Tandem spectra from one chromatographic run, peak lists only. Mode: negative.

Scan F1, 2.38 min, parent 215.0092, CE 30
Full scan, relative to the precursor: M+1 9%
215.0094,100
177.9019,2
159.9677,1

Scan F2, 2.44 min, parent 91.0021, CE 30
78.7486,100
62.4198,96

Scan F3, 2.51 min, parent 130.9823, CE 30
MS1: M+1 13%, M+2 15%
130.9825,3
103.9880,6
102.9872,100
88.0389,4
87.0435,3
74.9922,16
73.0278,2

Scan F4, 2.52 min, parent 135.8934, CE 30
135.8935,40
108.0439,6
99.9241,9
93.0445,11
93.0330,30
93.0273,8
92.0491,10
92.0240,100
65.0128,5

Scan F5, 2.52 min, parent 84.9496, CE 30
84.9496,100
68.9547,3

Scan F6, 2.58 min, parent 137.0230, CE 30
137.0231,47
123.0311,3
108.0439,3
99.9243,2
95.0235,2
94.0282,11
93.0443,43
93.0330,100
92.0487,5

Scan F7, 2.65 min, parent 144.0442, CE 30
144.0444,45
127.0392,6
115.9193,18
101.0594,7
100.9246,13
100.0750,6
99.9244,100
83.0484,4
74.0229,4
71.0121,4
57.0328,6

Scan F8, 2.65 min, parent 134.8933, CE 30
134.8934,100
107.0346,1
99.9241,1
92.0240,42

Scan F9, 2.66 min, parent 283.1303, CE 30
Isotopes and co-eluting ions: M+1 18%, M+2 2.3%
283.1300,100
203.0895,46
151.0247,65
137.0821,45
113.1285,49
105.9948,45

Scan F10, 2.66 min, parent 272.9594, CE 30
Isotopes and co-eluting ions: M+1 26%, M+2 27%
216.9686,3
177.9020,2
159.9789,6
158.9774,100
131.9834,3
130.9823,47
116.9272,9

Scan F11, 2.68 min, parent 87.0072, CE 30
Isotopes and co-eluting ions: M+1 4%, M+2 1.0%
87.0072,100
79.8942,3
73.9602,2
59.0120,13

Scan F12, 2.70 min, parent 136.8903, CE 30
136.8905,100
108.0437,3
99.9240,3
94.0282,4
93.0443,24
93.0331,59
92.0489,2

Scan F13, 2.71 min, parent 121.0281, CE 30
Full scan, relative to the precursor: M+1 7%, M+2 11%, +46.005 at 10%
121.0281,100
94.0283,29
92.9583,5
66.0332,1

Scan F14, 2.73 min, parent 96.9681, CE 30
96.9681,26
78.9575,100

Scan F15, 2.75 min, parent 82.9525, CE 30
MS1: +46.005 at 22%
82.9526,100
66.9576,3

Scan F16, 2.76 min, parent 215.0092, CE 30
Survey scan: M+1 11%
215.0093,100
65.3803,1
57.1278,1
52.8332,1

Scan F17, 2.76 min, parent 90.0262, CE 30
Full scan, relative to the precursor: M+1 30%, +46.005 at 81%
90.0262,100
87.0073,19
71.0124,28
60.9914,11
59.0120,14

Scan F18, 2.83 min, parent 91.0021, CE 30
83.0495,89
78.9174,100

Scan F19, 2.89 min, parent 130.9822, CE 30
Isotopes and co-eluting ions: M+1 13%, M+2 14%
130.9823,3
103.9880,8
102.9873,100
88.0389,4
87.0436,4
74.9923,16
73.0279,4
59.0123,2

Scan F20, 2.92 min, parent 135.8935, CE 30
135.8935,55
108.0439,6
99.9243,8
93.0442,18
93.0329,33
93.0272,9
92.0489,7
92.0239,100
65.0129,3

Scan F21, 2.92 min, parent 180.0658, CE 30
180.0665,100
166.0266,41
163.0390,60
161.0449,46
150.9529,7
136.0752,8
119.0483,12
119.0334,23
117.0174,6
113.0228,11
112.0640,4
101.0230,72
99.0072,5
93.0330,21
92.9822,6
89.0229,89
87.0071,36
85.0280,6
73.0277,9
72.0076,12
71.0124,61
61.0667,4
59.0124,58

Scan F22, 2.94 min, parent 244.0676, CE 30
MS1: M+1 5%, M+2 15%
244.0672,21
217.0741,10
216.9683,33
216.0723,100
216.0512,3
200.0548,2
198.0608,3
165.0551,7
158.9767,9
130.9825,15
130.0860,16
110.0228,6

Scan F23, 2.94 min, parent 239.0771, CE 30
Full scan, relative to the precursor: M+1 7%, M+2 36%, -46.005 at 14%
194.9051,99
193.0718,56
116.9268,100

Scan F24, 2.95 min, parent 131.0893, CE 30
131.0897,7
103.9880,11
102.9873,100
88.0389,5
87.0436,4
75.9930,2
74.9922,16
73.0279,4
71.0123,2
59.0123,2

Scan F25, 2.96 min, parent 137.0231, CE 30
137.0231,53
99.9241,2
95.0234,2
94.0476,2
94.0362,3
94.0284,11
93.0443,48
93.0331,100
92.0488,3
66.0331,2

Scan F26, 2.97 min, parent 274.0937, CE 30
274.0935,42
260.2709,2
194.0534,13
193.0501,29
184.0607,3
178.9012,3
178.0260,2
177.9022,31
160.9742,24
159.9787,43
158.9776,100
143.8290,2
142.0490,3
132.9794,8
131.9829,14
130.9823,58
117.9271,5
116.9268,11
89.0229,52

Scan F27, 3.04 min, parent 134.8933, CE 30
134.8934,100
99.9243,2
92.0239,70
65.0130,2

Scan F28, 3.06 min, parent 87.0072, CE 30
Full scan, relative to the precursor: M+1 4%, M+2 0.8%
87.0072,100
85.4489,3
61.4560,2
59.9834,3
59.0121,4

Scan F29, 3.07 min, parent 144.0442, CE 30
144.0444,37
127.0386,4
115.9193,10
102.0545,3
101.0591,5
100.9245,12
100.0752,8
99.9243,100
83.0486,3
74.0232,58
71.0122,2
57.0328,4

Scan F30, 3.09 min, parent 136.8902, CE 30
136.8904,100
99.9241,3
94.0283,5
93.0443,27
93.0330,62
93.0272,8
92.0488,3
92.0234,3

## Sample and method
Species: Mus musculus
Acquired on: Thermo Q Exactive Orbitrap
Study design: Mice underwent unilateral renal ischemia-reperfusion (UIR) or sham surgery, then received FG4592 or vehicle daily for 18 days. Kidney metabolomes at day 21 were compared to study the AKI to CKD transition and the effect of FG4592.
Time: day 21 after surgery
Treatment: sham surgery
Material: kidney
Strain: C57BL/6
Method: negative mode
Data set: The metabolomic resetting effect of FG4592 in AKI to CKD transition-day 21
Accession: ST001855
